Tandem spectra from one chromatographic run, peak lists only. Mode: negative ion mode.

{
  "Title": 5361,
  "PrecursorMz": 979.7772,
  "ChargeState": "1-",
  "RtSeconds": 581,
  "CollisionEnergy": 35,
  "peak_list": [[111.1522,17.6],[131.9891,22.9],[164.9262,97.3],[181.8423,27.3],[275.0168,31.2],[537.7141,32.1],[613.8183,32.4],[617.0524,34.4],[722.8287,37.2],[933.6638,100.0]]
}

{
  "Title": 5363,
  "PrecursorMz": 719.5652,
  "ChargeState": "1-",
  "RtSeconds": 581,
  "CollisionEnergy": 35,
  "peak_list": [[112.9857,52.3],[171.1484,23.6],[306.2070,22.3],[486.0017,24.0],[498.7117,21.7],[499.0960,22.1],[628.5237,53.3],[674.3636,28.5],[674.5652,100.0],[713.5554,22.5]]
}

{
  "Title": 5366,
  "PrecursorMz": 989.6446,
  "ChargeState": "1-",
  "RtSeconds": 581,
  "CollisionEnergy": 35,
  "peak_list": [[118.9654,4.6],[146.9603,51.0],[174.9550,100.0],[375.9385,3.8],[552.0621,4.3],[651.6358,3.8],[684.6861,4.2],[699.7718,4.0],[883.6188,5.5],[943.7755,6.0]]
}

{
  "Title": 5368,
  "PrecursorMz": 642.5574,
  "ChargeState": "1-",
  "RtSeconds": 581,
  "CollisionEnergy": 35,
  "peak_list": [[78.8697,11.2],[225.2327,11.9],[279.8768,12.9],[463.2714,28.3],[464.2734,100.0],[505.3179,22.5],[506.3210,64.0],[552.1580,13.4],[593.0424,13.1],[596.3708,84.8]]
}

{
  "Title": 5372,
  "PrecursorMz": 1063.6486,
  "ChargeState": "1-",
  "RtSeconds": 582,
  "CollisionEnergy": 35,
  "peak_list": [[112.9848,100.0],[180.9718,16.9],[248.9590,30.9],[340.0522,13.5],[345.8127,13.1],[405.0214,14.1],[679.0751,14.3],[723.4310,13.7],[799.6755,21.5],[889.6035,12.8]]
}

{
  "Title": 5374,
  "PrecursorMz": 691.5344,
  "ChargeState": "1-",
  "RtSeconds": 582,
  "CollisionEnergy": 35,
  "peak_list": [[113.8576,2.4],[297.0555,2.8],[301.9748,2.1],[438.7909,2.2],[498.8989,2.1],[500.4990,2.2],[610.5104,3.9],[628.5208,74.3],[646.5308,100.0],[646.6085,7.9]]
}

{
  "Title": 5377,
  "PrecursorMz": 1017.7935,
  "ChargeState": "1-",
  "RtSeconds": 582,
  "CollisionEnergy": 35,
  "peak_list": [[104.9192,100.0],[277.8045,93.4],[280.9175,98.9],[423.9310,93.5]]
}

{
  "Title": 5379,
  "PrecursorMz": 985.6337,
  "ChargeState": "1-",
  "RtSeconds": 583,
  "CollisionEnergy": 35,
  "peak_list": [[102.9562,72.1],[145.9334,37.0],[206.9018,38.3],[305.1161,38.1],[416.2708,37.8],[508.1626,38.2],[516.2651,39.8],[599.8464,41.4],[748.1705,42.8],[800.6699,100.0]]
}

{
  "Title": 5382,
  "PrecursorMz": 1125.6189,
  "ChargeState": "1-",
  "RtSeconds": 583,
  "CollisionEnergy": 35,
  "peak_list": [[146.9603,16.2],[174.9550,100.0],[242.9419,28.3],[277.8592,12.9],[298.0669,13.4],[386.1913,13.5],[405.4732,15.7],[662.6439,13.6],[687.7598,15.2],[924.5663,14.5]]
}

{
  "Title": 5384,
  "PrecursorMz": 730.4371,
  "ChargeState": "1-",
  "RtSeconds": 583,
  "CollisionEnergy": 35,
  "peak_list": [[125.9613,7.0],[355.2659,6.6],[462.2884,32.4],[463.2901,39.4],[552.3353,9.5],[553.3406,52.7],[555.3167,10.4],[559.4163,21.7],[595.3870,40.8],[685.4384,100.0]]
}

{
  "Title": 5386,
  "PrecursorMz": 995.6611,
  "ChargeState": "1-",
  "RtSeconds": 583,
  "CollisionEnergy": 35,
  "peak_list": [[98.9688,4.9],[104.9788,4.3],[112.9849,100.0],[121.8824,4.9],[131.0448,6.1],[160.0068,5.8],[180.9720,17.9],[228.1847,7.0],[670.9916,7.4],[799.6667,88.8]]
}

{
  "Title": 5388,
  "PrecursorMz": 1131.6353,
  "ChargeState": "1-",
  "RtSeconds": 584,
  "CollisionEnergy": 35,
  "peak_list": [[112.9849,100.0],[232.2138,41.3],[248.9594,46.8],[296.2835,37.5],[452.1388,48.1],[558.6503,38.9],[577.4985,39.0],[657.6920,42.8],[881.7394,47.4],[1091.1995,44.1]]
}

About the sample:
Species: Homo sapiens
MS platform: Obitrap ID-X Tribrid
Method: HILIC, negative ESI, metabolomics
Time: 2-10 days (fresh, pre-placement)
Material: tibial bone
Decomposition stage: Fresh
Clinical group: deceased body donor
Project: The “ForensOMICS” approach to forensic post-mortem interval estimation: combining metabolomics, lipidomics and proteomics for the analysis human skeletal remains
